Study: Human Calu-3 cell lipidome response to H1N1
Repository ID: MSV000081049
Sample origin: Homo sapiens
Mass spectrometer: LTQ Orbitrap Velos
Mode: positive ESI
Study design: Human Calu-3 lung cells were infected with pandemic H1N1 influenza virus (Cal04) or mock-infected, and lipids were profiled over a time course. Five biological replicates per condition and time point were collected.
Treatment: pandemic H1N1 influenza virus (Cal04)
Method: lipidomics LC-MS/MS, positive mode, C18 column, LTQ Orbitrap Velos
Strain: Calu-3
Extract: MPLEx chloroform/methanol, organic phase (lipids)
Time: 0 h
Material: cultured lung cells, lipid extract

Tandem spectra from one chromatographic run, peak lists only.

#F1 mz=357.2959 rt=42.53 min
115.0375	417
227.9222	414
237.9179	90
267.9641	294
276.8111	89
279.9522	44
286.2984	53
287.0029	89
316.8538	999
317.8555	52
326.8488	248
357.2942	61

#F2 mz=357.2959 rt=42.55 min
113.1554	131
114.9885	387
133.0152	220
223.0627	44
227.1208	123
245.1778	999
265.2327	45
273.2304	46
283.1560	72
297.1379	77
315.2346	49
329.2658	49
339.2542	421
340.1771	120

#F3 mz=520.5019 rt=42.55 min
133.0842	58
252.2648	112
264.2647	999
282.2750	187
464.2715	102
520.5024	68

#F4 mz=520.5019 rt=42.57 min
264.2699	532
282.3039	57
463.8008	61
464.4385	206
490.5918	162
502.5110	999
503.3489	497
504.4848	43

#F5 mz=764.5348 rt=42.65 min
184.0862	104
339.2961	91
578.5839	41
579.6143	176
623.5265	999
705.5627	80
746.4949	303
747.5759	49

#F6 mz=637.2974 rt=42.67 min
184.0706	144
337.0190	128
393.0807	268
469.1110	89
525.1719	519
581.2342	999
637.2968	97

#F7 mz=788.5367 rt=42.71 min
184.0713	999
521.3037	56
558.5247	102
570.5936	62
603.7488	377
641.7400	51
648.1727	58
664.4805	58
685.1693	109
729.7666	52
745.4832	107
758.6729	109
770.6696	721
771.5020	82

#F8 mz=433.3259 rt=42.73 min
98.9830	999
149.0214	466
208.9501	143
210.9467	153

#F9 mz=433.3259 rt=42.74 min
85.0447	196
99.0616	122
127.1363	571
141.0451	681
208.9611	78
210.9583	106
275.0556	911
289.1125	890
293.1098	350
307.1866	338
318.9111	142
320.8860	999
322.8860	757
415.1380	67

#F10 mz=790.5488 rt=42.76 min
184.0533	213
186.0469	58
435.2310	334
437.2498	133
463.3604	370
591.4530	60
605.6716	999
670.5973	55
703.6267	76
731.5863	530
746.2823	108
747.5637	170
772.6112	258
773.5911	135

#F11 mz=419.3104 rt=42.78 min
85.1214	74
127.0810	286
148.9736	301
275.0639	999
293.1131	211
401.3147	62

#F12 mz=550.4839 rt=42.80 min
93.0688	215
95.0844	999
96.0877	210
97.1001	372
107.0840	180
109.0998	540
111.1154	181
121.0996	440
123.1152	260
135.1151	289
376.3887	240
377.3919	175
378.3954	707
396.4059	247

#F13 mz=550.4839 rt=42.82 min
237.2491	64
239.2165	65
247.2970	51
266.3325	47
396.3926	191
491.0807	57
507.3628	123
532.4299	999
533.2968	259

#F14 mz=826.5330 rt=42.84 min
184.0952	328
398.2944	158
506.3972	243
604.5444	224
606.5295	361
619.7278	188
632.6041	147
641.5919	308
728.4149	150
739.5731	446
741.7413	206
766.5391	232
767.6582	999
808.7346	699

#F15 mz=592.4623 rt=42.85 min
104.1057	999
184.0707	172
592.4611	406

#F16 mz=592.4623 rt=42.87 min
184.0135	219
515.3812	75
531.3296	750
532.3734	148
533.4404	269
534.5274	210
536.2152	75
547.5123	72
554.2807	77
556.3735	70
574.3543	999
575.4200	473
583.0840	212
584.1616	374

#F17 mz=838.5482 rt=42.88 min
561.4033	196
620.3909	968
631.7372	410
653.7358	731
735.2341	237
751.6815	336
775.3400	213
778.3776	581
779.5796	999
780.4791	265
781.4563	288
782.7150	329
795.5540	387
820.5045	743

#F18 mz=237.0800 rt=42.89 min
116.9667	999
134.9769	106
195.0336	805

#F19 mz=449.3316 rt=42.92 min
154.9394	67
217.0629	59
242.9417	56
298.2799	189
309.1156	81
329.3114	407
332.9604	65
387.3735	119
389.1804	217
391.1794	89
393.0286	999
431.3936	498
432.1669	118
440.2863	155

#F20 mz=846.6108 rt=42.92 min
120.9646	85
184.0708	588
252.2655	140
253.2688	74
264.2646	999
265.2683	840
266.2712	282
282.2741	84
283.2805	92
664.8912	43

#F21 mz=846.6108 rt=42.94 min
265.2697	128
461.3499	216
503.6757	157
504.5932	353
506.4381	270
507.3005	312
508.4597	174
520.7678	123
521.6539	136
661.6459	999
663.5599	133
759.4565	107
787.6324	399
828.6591	260

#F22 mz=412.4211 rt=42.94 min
111.0425	97
128.0690	112
156.1359	66
171.0031	125
189.0128	265
243.1699	57
244.1732	71
297.2752	118
301.1367	999
328.0773	108
356.2615	48
370.1212	61

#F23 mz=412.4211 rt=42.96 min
128.0760	204
217.1536	69
218.0829	68
297.1830	92
301.0285	217
326.9472	148
352.2381	164
354.2902	167
356.2852	192
370.2684	367
394.3172	468
395.3714	999
402.8903	76
403.8592	71

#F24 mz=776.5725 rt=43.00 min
183.9539	999
469.3004	41
483.5173	41
512.4017	40
591.6072	195
610.5477	44
614.7415	44
653.4724	47
716.4509	61
732.1741	55
740.8192	44
758.5994	496
767.1652	59
776.5804	397

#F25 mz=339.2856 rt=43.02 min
91.0531	40
95.0844	146
97.1000	111
107.0842	43
109.0998	112
111.1154	69
121.0996	125
123.1152	50
135.1149	123
149.1303	71
163.1461	37
247.2387	48
265.2491	58
339.2849	999

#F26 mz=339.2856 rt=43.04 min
97.1203	114
121.0553	127
135.1622	128
145.1730	115
191.1863	130
207.0349	121
235.1805	360
247.2866	621
261.1520	249
265.2334	999
267.2734	702
303.3691	229
304.2623	498
321.3527	830

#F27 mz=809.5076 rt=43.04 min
146.9794	158
184.0704	999
185.0745	128
207.9945	59
571.9542	43
626.5100	119

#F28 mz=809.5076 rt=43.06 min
184.0609	73
390.3193	83
510.4496	75
591.3820	245
689.3445	81
724.5206	244
749.6213	115
750.7555	999
766.3560	86
767.5411	104
773.2981	69
787.4751	164
791.5649	448
792.4342	124

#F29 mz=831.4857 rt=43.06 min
95.0844	47
184.0707	215
203.0496	65
265.0049	64
283.0150	999
549.4800	134

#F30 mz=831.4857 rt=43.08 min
282.9594	999
549.5507	278
571.4843	294
589.6882	59
